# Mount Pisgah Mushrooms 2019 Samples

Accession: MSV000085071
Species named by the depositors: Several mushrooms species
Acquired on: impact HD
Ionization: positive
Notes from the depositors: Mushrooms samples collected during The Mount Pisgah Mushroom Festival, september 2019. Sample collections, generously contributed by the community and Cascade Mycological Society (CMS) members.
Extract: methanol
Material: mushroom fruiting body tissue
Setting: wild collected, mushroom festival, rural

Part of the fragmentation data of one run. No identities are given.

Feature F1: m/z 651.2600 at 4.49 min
m/e	INTENSITY
137.0359	999
147.0211	355
187.0564	310
175.0553	296
487.2068	232
363.1501	167
488.2109	98
651.2585	82
138.0395	68
189.0724	64
349.1328	63
297.0998	61
335.2095	61
163.0537	60
364.1526	57
331.1216	55
225.0749	55
191.0870	52
119.0247	49
131.0243	48
188.0613	46
148.0246	44
350.1401	40
177.0708	37
151.0165	37
259.0830	37
311.1165	35
176.0593	34

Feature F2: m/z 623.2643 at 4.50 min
m/e	INTENSITY
540.0034	999
477.9852	326
137.0364	311
558.0150	285
475.9899	200
393.9626	195
455.9814	168
131.0256	137
415.9644	116
413.9716	96
541.0046	90
163.0539	82
351.9512	71
331.9440	68
289.9307	55
147.0210	45
457.9798	44

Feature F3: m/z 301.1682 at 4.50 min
m/e	INTENSITY
145.0786	999
131.0626	521
133.0770	305
299.1899	303
171.0968	297
143.0623	273
169.0814	272
253.1808	256
155.0631	253
147.0952	235
185.1124	222
159.0952	219
133.0408	191
105.0424	190
109.0738	179
197.1141	179
157.0801	145
255.1969	136
129.0472	133
284.1650	132
173.1142	125
119.0614	121
199.1309	121
117.0459	116
123.0904	116
146.0832	114
81.0427	100
149.0740	98

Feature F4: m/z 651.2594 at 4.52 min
m/e	INTENSITY
137.0363	999
175.0552	227
487.2082	189
187.0564	175
363.1506	139
147.0216	132
297.1005	120
138.0396	91
189.0715	74
239.0922	70
488.2118	64
309.1012	59
265.0730	51
331.1220	50
225.0749	50
277.0731	47
651.2580	40
364.1541	36
349.1343	34
163.0545	33
191.0879	26
131.0252	26
298.1054	26
311.1162	23
176.0599	23
177.0711	22
188.0591	22
299.1136	22

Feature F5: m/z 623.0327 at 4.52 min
m/e	INTENSITY
623.0317	999
540.0035	869
477.9855	363
558.0139	295
137.0364	224
455.9846	164
393.9635	161
475.9890	148
415.9663	127
131.0254	126
413.9717	112
541.0040	100
331.9454	87
163.0544	66
351.9511	61
277.1658	60
289.9299	54
457.9772	53
269.9238	44
353.9464	42
290.9155	42
395.9576	41
478.9833	40

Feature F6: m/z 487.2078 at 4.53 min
m/e	INTENSITY
137.0366	999
283.0845	372
131.0246	280
175.0553	166
147.0221	150
187.0564	140
297.0993	116
284.0890	91
138.0388	90
325.1325	85
259.0837	70
151.0543	62
103.0271	59
201.0737	57
163.0545	57
309.1017	49
277.0724	45
189.0713	40
122.0109	40
293.1037	39
270.0740	35
203.0916	35
268.0625	34
487.2071	33
148.0223	32
331.1207	31
363.1494	31
176.0577	30

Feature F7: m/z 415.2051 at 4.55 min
m/e	INTENSITY
119.0604	999
135.0569	172
120.0643	109
107.0587	98
91.0261	48
133.0419	32
117.0444	24
136.0617	23

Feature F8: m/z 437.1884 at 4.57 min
m/e	INTENSITY
437.1877	999
86.0670	132
435.2620	125
173.1142	93
122.0726	82
323.1107	77
119.0628	72
435.2076	71
147.0207	65
161.1104	63
105.0461	53
159.0953	53
131.0245	51
167.0533	50
373.1581	50
137.0307	48
79.0245	46
283.0823	45
147.0912	45
243.1943	44
106.0447	43
391.1740	42
163.0562	41
175.0907	41
128.0383	41
337.2658	40
133.0762	38
181.0812	37

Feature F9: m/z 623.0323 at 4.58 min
m/e	INTENSITY
623.0311	999
540.0034	833
477.9847	324
558.0145	268
393.9649	178
475.9886	172
455.9836	164
137.0360	161
413.9703	122
415.9655	111
331.9442	104
541.0059	103
351.9509	73
131.0253	67
457.9818	55
335.2072	51
311.9379	42
478.9828	42
289.9319	42
353.9449	40
395.9574	39
269.9243	38

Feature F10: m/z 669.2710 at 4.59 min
m/e	INTENSITY
137.0363	999
147.0216	603
151.0170	228
175.0554	191
337.2260	139
138.0397	105
259.0825	105
153.0329	102
203.0894	73
148.0250	65
335.2094	56
131.0253	55
163.0540	54
161.0387	54
505.2207	51
119.0246	50
189.0719	50
353.1924	42
187.0564	39
191.0520	38
381.1630	38
357.1946	33
371.2025	31
176.0593	30
122.0109	28
177.0714	28
363.1516	23
152.0211	23

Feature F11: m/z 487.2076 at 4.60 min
m/e	INTENSITY
137.0362	999
175.0553	248
187.0569	248
131.0253	104
283.0835	103
138.0395	102
297.0992	74
151.0532	71
225.0745	65
188.0600	51
189.0722	45
331.1235	45
363.1492	45
191.0867	40
309.0999	39
147.0209	37
159.0586	36
122.0112	35
163.0535	34
487.2125	34
201.0735	32
176.0587	28
265.0734	28
325.1314	26
193.0464	24

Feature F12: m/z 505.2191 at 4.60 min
m/e	INTENSITY
137.0365	999
147.0219	272
177.0353	208
131.0261	171
283.0858	154
175.0552	130
151.0171	117
163.0180	111
163.0560	84
284.0963	73
325.1319	71
138.0400	66
219.0849	64
145.0068	62
503.3549	54
153.0329	52
225.0755	52
189.0740	51
323.1136	49
201.0730	48
291.0899	42
165.0307	41
191.0520	41
119.0618	41
220.0869	40
177.0710	40
129.0472	40
217.0753	39

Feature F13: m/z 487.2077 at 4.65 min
m/e	INTENSITY
137.0357	999
283.0840	354
131.0255	308
175.0555	262
187.0569	238
147.0212	148
138.0397	103
485.3073	92
325.1340	83
163.0543	81
225.0746	80
297.1003	64
176.0601	62
103.0274	62
363.1531	62
201.0752	56
151.0530	53
122.0111	49
309.1013	49
189.0732	48
188.0610	47
259.0828	46
331.1202	45
160.0324	43
271.0825	42
265.0714	42
159.0588	38
177.0728	38

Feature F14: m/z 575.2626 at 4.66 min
m/e	INTENSITY
137.0363	999
175.0552	293
187.0566	210
154.9885	125
363.1505	122
487.2086	96
138.0397	93
225.0769	68
131.0246	53
189.0713	52
337.2643	46
188.0602	45
331.1243	45
309.1017	43
349.1355	43
364.1585	39
297.1030	39
176.0590	39
122.0112	36
488.2136	35
163.0526	30
263.2234	30
239.0924	28
191.0889	25
98.9557	24
575.2576	22
332.1225	22
95.0578	22

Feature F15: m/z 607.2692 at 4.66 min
m/e	INTENSITY
131.0247	999
137.0358	573
163.0541	482
133.0399	185
607.2676	113
103.0278	112
132.0297	107
297.0998	89
107.0226	67
164.0584	49
175.0564	43
605.2669	39
291.1791	37
318.2893	34
267.0874	33
105.0426	32
151.0546	31
134.0450	30
177.0726	29
483.2138	27
259.0797	27
176.0584	27
484.2111	26
138.0410	25
605.3052	24
323.1173	24
189.0744	22
319.2150	22

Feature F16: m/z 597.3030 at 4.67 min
m/e	INTENSITY
337.2634	999
338.2674	266
154.9883	191
137.0357	83
98.9572	79
263.2234	60
109.0754	56
95.0581	52
173.0005	45
261.0239	39
335.0663	35
81.0408	34
123.0918	32
339.2673	26
163.1279	25
147.0941	24
133.0764	23
121.0763	23
93.0417	23
107.0590	20

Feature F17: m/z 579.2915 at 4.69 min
m/e	INTENSITY
137.0366	999
154.9886	318
138.0399	309
187.0559	215
175.0541	172
188.0594	165
488.2098	148
337.2611	90
363.1476	90
176.0590	88
263.2199	84
163.0534	81
147.0221	77
576.2620	75
131.0276	64
577.2742	62
226.0800	55
151.0205	53
204.0538	52
332.1309	50
225.0701	48
107.0663	47
189.0724	46
245.2149	43
364.1539	42
312.1242	41
132.0276	39
265.0735	39

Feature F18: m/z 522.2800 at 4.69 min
m/e	INTENSITY
337.2646	999
137.0377	468
338.2659	347
335.2494	148
151.0185	125
109.0740	123
184.0523	122
263.2225	110
123.0936	103
95.0574	100
163.0536	92
135.0918	90
175.0550	87
172.9985	84
339.2764	84
131.0247	76
121.0773	71
323.1190	69
350.2531	69
139.0157	69
88.0114	65
149.1084	64
185.0793	62
325.1324	61
147.0192	60
163.0203	60
335.2107	59
147.0940	58

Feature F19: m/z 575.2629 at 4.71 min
m/e	INTENSITY
137.0363	999
175.0554	249
187.0565	237
363.1500	102
487.2065	97
138.0395	82
225.0742	55
331.1218	47
189.0713	43
488.2093	36
309.1023	35
297.0993	35
176.0587	35
191.0877	33
239.0908	30
188.0603	29
575.2619	28
349.1339	28
163.0550	23
364.1531	23
277.0743	22
131.0258	21

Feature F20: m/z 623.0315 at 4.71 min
m/e	INTENSITY
623.0323	999
540.0046	994
477.9860	393
558.0152	355
475.9872	243
393.9645	216
455.9825	206
147.0213	168
413.9717	125
415.9644	125
137.0360	122
331.9439	89
541.0074	79
351.9517	55
457.9812	52
323.1169	47

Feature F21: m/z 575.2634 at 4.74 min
m/e	INTENSITY
137.0361	999
187.0552	224
175.0552	221
363.1526	116
138.0393	108
487.2074	107
191.0887	77
225.0740	64
297.0986	60
239.0902	58
309.1016	44
131.0250	41
575.2607	38
176.0585	37
189.0730	36
188.0591	36
122.0121	35
364.1512	31
488.2080	30
331.1271	29
311.1161	29
207.0643	29
213.0730	28
259.1572	28
349.1359	28
159.0594	26
151.0519	26
265.0715	25

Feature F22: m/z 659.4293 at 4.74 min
m/e	INTENSITY
341.1997	999
359.2103	788
342.2024	363
339.2433	348
137.0360	330
339.1819	269
360.2134	265
343.2127	191
297.1761	176
147.0214	154
325.1648	129
343.1766	129
163.0525	128
319.2128	128
303.2141	124
340.2467	122
301.2031	121
340.1866	116
219.0854	108
347.2472	107
337.1730	103
345.1926	95
147.0947	94
302.2080	94
131.0254	92
361.2178	91
253.1861	88
615.2532	87

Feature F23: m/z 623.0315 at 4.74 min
m/e	INTENSITY
623.0312	999
540.0040	818
477.9860	284
558.0154	272
475.9893	165
393.9616	136
455.9835	127
137.0365	123
415.9670	102
331.9440	92
413.9709	89
541.0047	74
351.9522	60
457.9758	54
353.9459	46

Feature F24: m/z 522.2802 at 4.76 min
m/e	INTENSITY
337.2633	999
137.0368	394
338.2669	320
263.2229	168
154.9887	167
350.2617	155
184.0545	100
173.0004	99
88.0109	92
98.9576	87
203.0870	79
106.0223	69
95.0562	56
131.0248	55
109.0750	55
189.0737	52
273.0982	44
339.2702	42
145.0423	38
351.2615	37
245.2154	36
107.0608	35
175.0547	35
264.2280	32
147.0233	31
151.1251	31
123.0944	30
161.1087	28

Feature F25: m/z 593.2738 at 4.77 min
m/e	INTENSITY
137.0363	999
151.0171	261
175.0552	241
153.0327	111
138.0399	101
203.0887	98
163.0544	87
259.0829	85
189.0725	68
161.0381	67
151.0535	55
177.0727	48
191.0508	47
131.0256	45
187.0546	40
327.1512	37
317.1991	36
505.2173	34
176.0599	32
381.1616	30
363.1474	27
319.2141	27
171.0593	25
179.0520	25
193.0665	24
201.0738	24
294.1580	24
152.0205	23

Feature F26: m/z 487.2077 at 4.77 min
m/e	INTENSITY
137.0362	999
175.0560	362
283.0830	344
187.0557	265
147.0215	250
131.0268	176
138.0392	94
189.0724	87
297.1029	55
163.0570	51
307.0894	51
363.1541	51
325.1317	50
355.1503	45
350.1392	41
191.0839	41
321.0960	40
225.0767	40
119.0236	38
201.0729	38
159.0569	37
253.1878	37
485.3129	35
176.0583	35
485.2642	35
325.2291	34
143.0287	33
219.0599	32

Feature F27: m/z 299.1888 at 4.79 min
m/e	INTENSITY
155.0637	999
253.1809	971
211.1310	648
133.0772	552
159.0950	444
197.1141	400
169.0806	274
173.1121	245
131.0616	242
171.0959	203
183.0967	202
143.0627	189
117.0440	167
156.0682	142
185.1119	134
210.1228	128
129.0458	119
147.0939	119
181.0817	118
141.0480	114
254.1832	113
157.0787	101
195.0987	85
95.0580	81
199.1292	78
209.1145	72
221.1164	71
145.0779	70

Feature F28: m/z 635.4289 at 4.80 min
m/e	INTENSITY
319.2129	999
320.2167	212
317.1986	202
321.1732	133
618.3794	98
137.0362	93
339.1829	89
301.2015	81
255.1958	70
341.1987	57
173.1138	45
133.0785	43
337.2175	40
619.3849	40
273.2058	39
147.0210	39
131.0250	35
322.1711	35
337.1673	32
318.2007	32
379.2780	31
299.1881	31
193.1037	28
456.3285	28
135.0930	26
147.0938	26
321.2210	25
318.2950	24

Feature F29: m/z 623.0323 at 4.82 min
m/e	INTENSITY
623.0318	999
540.0045	810
477.9850	302
558.0146	204
475.9897	169
393.9636	141
455.9818	138
413.9690	99
331.9423	84
541.0087	83
415.9669	83
137.0368	74
351.9514	64
457.9805	46
289.9315	41
478.9823	40

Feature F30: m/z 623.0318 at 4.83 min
m/e	INTENSITY
623.0312	999
540.0043	951
477.9862	314
558.0140	272
393.9638	198
475.9911	195
455.9844	160
415.9658	125
413.9706	122
541.0050	92
331.9462	85
351.9527	79
137.0360	57
289.9306	56
457.9767	50
329.9486	45
353.9479	43
290.9149	42
269.9218	39
